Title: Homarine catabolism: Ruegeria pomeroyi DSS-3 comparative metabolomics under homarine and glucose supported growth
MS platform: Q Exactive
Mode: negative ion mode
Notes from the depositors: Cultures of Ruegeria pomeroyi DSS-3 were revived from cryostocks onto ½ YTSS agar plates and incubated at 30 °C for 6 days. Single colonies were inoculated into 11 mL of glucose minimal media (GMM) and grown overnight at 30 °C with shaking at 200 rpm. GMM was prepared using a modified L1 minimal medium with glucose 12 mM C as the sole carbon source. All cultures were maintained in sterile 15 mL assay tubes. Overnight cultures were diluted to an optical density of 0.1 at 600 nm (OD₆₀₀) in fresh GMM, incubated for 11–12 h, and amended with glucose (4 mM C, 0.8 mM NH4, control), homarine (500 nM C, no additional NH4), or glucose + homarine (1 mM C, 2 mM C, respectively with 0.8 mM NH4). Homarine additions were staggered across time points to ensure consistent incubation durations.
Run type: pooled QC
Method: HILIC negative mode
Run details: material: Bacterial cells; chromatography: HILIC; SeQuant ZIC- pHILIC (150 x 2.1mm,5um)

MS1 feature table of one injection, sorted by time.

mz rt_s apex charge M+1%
96.0554 823 4.4e4 - -
173.0824 823 3.5e4 - -
61.0031 824 5.6e4 - -
80.9156 824 3.7e4 - -
68.0130 825 1.8e5 - -
65.0132 825 1.4e5 - -
66.0085 825 8.1e4 - -
129.0294 825 5.2e4 - -
177.0773 825 5.1e4 - -
144.0558 825 4.5e4 - -
121.0396 825 4.5e4 - -
139.9745 825 3.8e4 - -
91.0289 826 2.4e5 - -
136.0506 826 1.1e5 - -
121.0508 826 9.7e4 - -
122.0348 826 7.9e4 - -
138.0662 826 5.6e4 - -
149.0459 826 4.4e4 - -
146.0714 827 3.5e4 - -
168.9626 828 1.2e5 - -
118.0399 828 1.1e5 - -
221.1543 828 3.5e4 - -
175.0618 829 5.0e4 - -
131.0352 830 9.8e4 - -
189.0773 831 5.4e4 - -
224.9059 832 5.1e4 - -
314.8892 832 4.9e4 - -
236.9117 832 4.7e4 - -
94.0286 832 4.0e4 - -
90.9701 833 2.8e5 - -
116.9274 834 2.8e5 - -
158.9336 834 1.0e5 - -
238.8911 834 1.0e5 - -
94.9918 834 6.0e4 - -
260.8733 834 5.0e4 - -
117.9275 834 4.7e4 - -
338.0666 834 4.3e4 - -
149.0082 835 1.4e5 - -
82.0398 835 1.2e5 - -
348.9023 835 1.0e5 - -
271.9248 835 5.6e4 - -
218.9047 835 5.5e4 - -
157.0112 835 5.3e4 - -
272.9221 835 4.6e4 - -
336.8587 836 1.4e5 - -
111.0552 836 8.9e4 - -
409.0010 837 1.2e5 - -
175.9362 837 9.7e4 - -
150.0663 837 8.4e4 - -
72.0079 837 5.7e4 - -
176.9327 838 1.2e5 - -
120.0555 838 1.1e5 - -
107.0239 838 7.2e4 - -
61.0368 838 7.0e4 - -
100.0392 838 6.0e4 - -
97.0395 838 5.7e4 - -
123.9009 839 7.6e4 - -
98.9656 839 6.6e4 - -
78.9578 839 5.7e4 - -
123.9672 839 5.2e4 - -
492.8800 839 5.2e4 - -
528.9507 840 1.1e5 - -
61.0263 840 9.6e4 - -
189.0875 841 6.4e4 - -
186.0778 841 5.9e4 - -
142.9721 842 2.4e5 - -
97.9787 842 1.4e5 - -
210.0590 842 8.3e4 - -
238.9445 843 2.3e5 - -
667.0648 843 2.1e5 - -
61.0359 843 1.8e5 - -
136.9391 845 1.5e5 - -
117.0182 845 1.1e5 - -
333.0285 845 9.5e4 - -
97.9634 846 2.9e5 - -
152.9167 846 1.5e5 - -
158.0074 849 3.1e5 - -
115.0753 849 2.9e5 - -
87.0439 850 2.0e5 - -
305.0689 851 3.3e5 - -
330.8419 851 3.2e5 - -
213.0729 851 2.6e5 - -
218.9049 851 2.5e5 - -
123.9670 851 2.3e5 - -
123.9222 851 2.1e5 - -
97.2067 852 3.9e5 - -
236.8835 852 3.6e5 - -
95.9510 852 2.1e5 - -
100.9589 852 2.1e5 - -
214.0804 852 2.0e5 - -
226.8275 853 2.9e5 - -
505.8562 853 2.5e5 - -
215.0737 853 1.8e5 - -
96.7120 854 3.2e5 - -
61.1155 854 3.1e5 - -
256.2362 854 2.3e5 - -
101.0595 854 2.0e5 - -
117.0182 855 3.5e5 - -
254.8942 855 3.4e5 - -
73.0283 856 2.2e5 - -
152.9167 856 2.2e5 - -
236.8834 857 1.9e5 - -
184.0069 857 1.8e5 - -
136.9390 858 1.4e5 - -
248.9733 858 8.7e4 - -
134.9149 860 1.3e5 - -
154.9647 861 2.2e5 - -
141.0005 861 6.8e4 - -
143.1067 862 9.9e4 - -
528.9502 862 9.3e4 - -
409.0012 863 1.3e5 - -
176.9327 863 1.3e5 - -
111.0552 863 9.0e4 - -
175.9363 863 8.4e4 - -
78.9177 863 5.1e4 - -
264.9425 864 1.8e5 - -
336.8587 864 1.0e5 - -
232.8829 864 6.4e4 - -
284.2675 864 6.1e4 - -
348.9026 864 5.8e4 - -
95.9749 864 4.8e4 - -
270.9254 865 3.6e5 - -
252.9147 865 2.4e5 - -
166.9743 865 1.4e5 - -
271.9250 865 5.1e4 - -
492.8795 865 4.8e4 - -
78.9578 866 1.3e5 - -
184.9848 866 4.5e4 - -
228.0696 866 3.5e4 - -
232.8744 866 3.5e4 - -
90.9701 867 3.0e5 - -
96.9762 867 2.5e5 - -
111.0076 867 1.6e5 - -
238.8911 867 1.1e5 - -
358.8407 867 6.9e4 - -
146.0449 867 6.2e4 - -
199.1698 867 5.2e4 - -
61.0012 868 2.0e5 - -
121.0508 868 1.3e5 - -
115.0057 868 4.7e4 - -
130.0400 869 1.5e5 - -
152.0456 869 7.1e4 - -
116.0243 869 6.6e4 - -
133.0397 869 5.6e4 - -
190.0728 869 5.5e4 - -
133.0132 871 1.0e5 - -
82.9597 873 4.2e4 - -
158.9336 873 1.2e5 - -
260.8734 873 5.5e4 - -
237.1243 874 8.6e4 - -
96.9836 874 7.6e4 - -
61.0166 875 1.2e5 - -
173.0084 878 7.1e4 - -
69.0081 878 6.3e4 - -
61.0261 878 3.8e4 - -
136.0506 879 2.1e5 - -
66.0085 879 1.0e5 - -
137.0346 879 9.0e4 - -
134.0713 879 5.4e4 - -
138.0299 879 4.6e4 - -
150.0299 879 4.3e4 - -
164.0820 879 4.3e4 - -
129.0182 879 4.2e4 - -
161.0824 879 4.2e4 - -
84.0191 879 3.8e4 - -
189.0398 881 1.1e5 - -
189.0775 881 7.4e4 - -
202.0728 881 5.1e4 - -
161.0459 881 4.5e4 - -
91.0289 882 3.7e5 - -
157.0510 882 1.6e5 - -
224.9059 882 7.5e4 - -
93.0082 882 7.1e4 - -
146.0350 882 6.3e4 - -
173.0460 882 6.2e4 - -
173.0823 882 5.6e4 - -
210.0782 882 4.4e4 - -
123.0189 882 3.8e4 - -
157.0112 882 3.6e4 - -
184.0621 882 3.6e4 - -
96.9762 883 2.8e5 - -
72.9918 883 4.0e4 - -
203.0934 883 3.6e4 - -
75.0075 884 4.0e5 - -
110.0348 884 1.1e5 - -
85.0282 884 6.7e4 - -
236.9116 884 5.2e4 - -
310.9020 886 4.0e4 - -
192.9099 887 5.8e4 - -
193.0724 887 3.7e4 - -
213.0736 889 1.1e5 - -
164.0457 889 5.6e4 - -
61.0359 890 8.6e4 - -
75.0075 891 3.9e5 - -
80.0105 891 6.6e4 - -
133.0590 891 3.7e4 - -
118.9258 891 3.5e4 - -
90.9701 892 3.5e5 - -
98.9656 892 5.1e4 - -
80.9156 892 3.5e4 - -
175.0240 893 2.2e5 - -
209.0087 894 3.6e4 - -
239.8710 896 5.6e4 - -
159.8930 896 4.6e4 - -
65.9973 897 1.0e5 - -
110.0429 897 4.2e4 - -
156.8940 897 3.8e4 - -
173.9567 898 1.6e5 - -
232.9243 899 1.4e5 - -
214.0811 899 9.1e4 - -
226.8221 899 4.0e4 - -
76.9868 899 3.9e4 - -
236.8701 900 6.7e4 - -
272.8834 901 7.7e4 - -
160.8919 902 3.9e4 - -
164.8947 902 3.7e4 - -
240.8705 903 1.8e5 - -
61.0159 903 9.2e4 - -
162.8925 903 5.6e4 - -
235.9532 903 5.0e4 - -
95.9789 904 3.7e5 - -
237.8709 904 1.1e5 - -
238.8698 904 9.8e4 - -
174.9539 905 1.3e5 - -
234.8719 906 1.2e5 - -
242.8727 906 8.0e4 - -
146.0239 906 3.6e4 - -
244.9057 907 3.6e4 - -
100.0028 908 3.6e4 - -
92.0242 909 3.7e5 - -
122.0348 909 2.9e5 - -
124.0505 909 1.9e5 - -
175.0618 909 1.6e5 - -
108.0191 909 1.2e5 - -
146.0714 909 1.2e5 - -
172.0621 909 1.1e5 - -
69.0081 909 8.1e4 - -
61.0358 909 7.7e4 - -
94.0034 909 7.5e4 - -
140.0455 909 7.5e4 - -
146.0350 909 6.8e4 - -
185.0823 909 6.7e4 - -
201.0775 909 6.7e4 - -
160.0619 909 5.9e4 - -
120.0193 909 5.0e4 - -
191.0932 909 5.0e4 - -
174.0665 909 4.7e4 - -
230.1044 909 4.2e4 - -
126.0298 909 3.7e4 - -
75.0075 910 3.3e5 - -
112.0140 910 5.9e4 - -
90.9701 911 3.9e5 - -
235.1211 911 6.1e4 - -
99.9246 911 4.0e4 - -
178.0613 911 3.9e4 - -
227.2015 911 3.8e4 - -
61.0166 912 1.6e5 - -
214.0798 912 1.2e5 - -
158.0463 913 4.9e4 - -
225.0891 913 4.8e4 - -
174.0778 913 4.8e4 - -
65.0132 914 3.2e5 - -
68.0129 914 3.2e5 - -
150.0663 914 2.4e5 - -
66.0085 914 1.5e5 - -
214.0810 914 7.5e4 - -
127.0502 914 5.4e4 - -
67.0289 914 5.3e4 - -
98.0348 914 4.8e4 - -
146.0543 914 4.1e4 - -
110.0236 914 4.0e4 - -
236.9116 914 3.6e4 - -
193.0723 914 3.5e4 - -
84.0191 915 6.4e4 - -
96.9762 918 2.3e5 - -
194.9392 918 9.1e4 - -
244.9057 919 3.9e4 - -
119.0603 920 4.9e4 - -
123.9009 920 3.6e4 - -
61.0159 921 1.0e5 - -
84.9894 922 4.8e4 - -
117.0909 922 4.6e4 - -
61.0360 925 7.8e4 - -
100.9449 925 6.1e4 - -
161.0824 925 5.2e4 - -
92.0242 926 3.8e5 - -
121.0508 926 2.9e5 - -
96.9762 926 2.4e5 - -
110.0348 926 2.4e5 - -
82.0398 926 2.4e5 - -
133.0509 926 2.3e5 - -
123.0552 926 2.3e5 - -
186.0778 926 2.0e5 - -
98.9478 926 1.7e5 - -
147.0667 926 1.7e5 - -
149.0459 926 1.5e5 - -
187.0619 926 1.1e5 - -
173.0824 926 1.1e5 - -
161.0459 926 1.1e5 - -
198.0779 926 9.9e4 - -
133.0396 926 9.2e4 - -
164.0456 926 6.9e4 - -
165.0773 926 6.8e4 - -
98.0347 926 6.2e4 - -
89.0132 926 5.6e4 - -
228.0886 926 5.5e4 - -
201.0774 926 5.5e4 - -
164.0820 926 5.4e4 - -
135.0302 926 5.2e4 - -
200.0936 926 5.1e4 - -
151.0616 926 4.9e4 - -
151.0503 926 4.9e4 - -
203.0934 926 4.9e4 - -
84.0272 926 4.8e4 - -
162.0776 926 4.3e4 - -
188.0570 926 4.2e4 - -
156.0557 926 4.2e4 - -
193.0724 926 4.1e4 - -
176.0820 926 3.9e4 - -
139.9745 926 3.6e4 - -
107.0432 927 1.7e5 - -
183.0669 927 4.2e4 - -
154.0613 927 4.1e4 - -
135.0189 928 3.6e4 - -
76.9868 930 6.3e4 - -
127.0502 930 5.5e4 - -
108.0555 930 5.4e4 - -
104.0242 930 4.4e4 - -
72.9918 930 4.4e4 - -
61.0164 931 9.9e4 - -
61.0358 933 1.1e5 - -
128.0090 933 4.0e4 - -
221.1543 933 3.7e4 - -
61.0268 934 4.8e4 - -
191.0568 935 4.4e4 - -
155.9460 936 6.4e4 - -
118.9258 936 4.2e4 - -
101.0344 937 4.8e4 - -
214.0799 939 1.1e5 - -
61.0166 939 1.0e5 - -
110.0235 939 3.9e4 - -
121.0432 939 3.5e4 - -
65.0132 940 4.1e5 - -
122.0348 940 3.1e5 - -
66.0085 940 2.6e5 - -
118.0399 940 2.1e5 - -
65.9973 940 1.9e5 - -
108.0191 940 1.5e5 - -
93.0082 940 1.4e5 - -
69.0081 940 1.1e5 - -
96.0554 940 8.8e4 - -
94.0034 940 8.7e4 - -
108.0385 940 7.8e4 - -
210.0781 940 7.7e4 - -
133.0590 940 7.5e4 - -
160.0619 940 6.9e4 - -
76.9868 940 6.8e4 - -
137.0458 940 5.9e4 - -
98.0347 940 5.7e4 - -
174.0665 940 5.5e4 - -
135.0665 940 5.3e4 - -
120.0192 940 5.1e4 - -
150.0299 940 5.1e4 - -
188.0570 940 5.0e4 - -
161.0825 940 4.9e4 - -
151.0615 940 4.7e4 - -
76.0027 940 4.4e4 - -
126.0297 940 4.2e4 - -
123.9622 940 4.0e4 - -
226.8183 940 4.0e4 - -
176.9318 940 3.8e4 - -
68.9945 941 5.0e4 - -
107.0370 941 4.6e4 - -
132.0191 941 4.2e4 - -
123.9010 941 3.7e4 - -
117.9275 942 1.2e5 - -
157.0112 942 4.4e4 - -
225.0889 942 4.4e4 - -
75.0075 944 3.9e5 - -
99.9246 944 5.4e4 - -
115.0057 944 4.3e4 - -
116.9584 945 3.6e4 - -
166.0535 946 1.4e5 - -
244.9056 947 5.6e4 - -
115.0025 949 4.7e4 - -
210.0781 951 4.9e4 - -
201.0775 951 4.8e4 - -
61.0190 952 5.0e4 - -
226.8189 952 4.1e4 - -
61.0264 952 4.0e4 - -
96.9762 952 2.4e5 - -
100.0028 952 4.1e4 - -
67.0289 954 6.8e4 - -
61.0266 954 4.4e4 - -
135.0665 954 3.8e4 - -
78.9656 955 4.9e4 - -
182.9305 956 3.5e4 - -
61.0166 957 1.3e5 - -
234.9322 957 4.5e4 - -
96.9762 961 2.2e5 - -
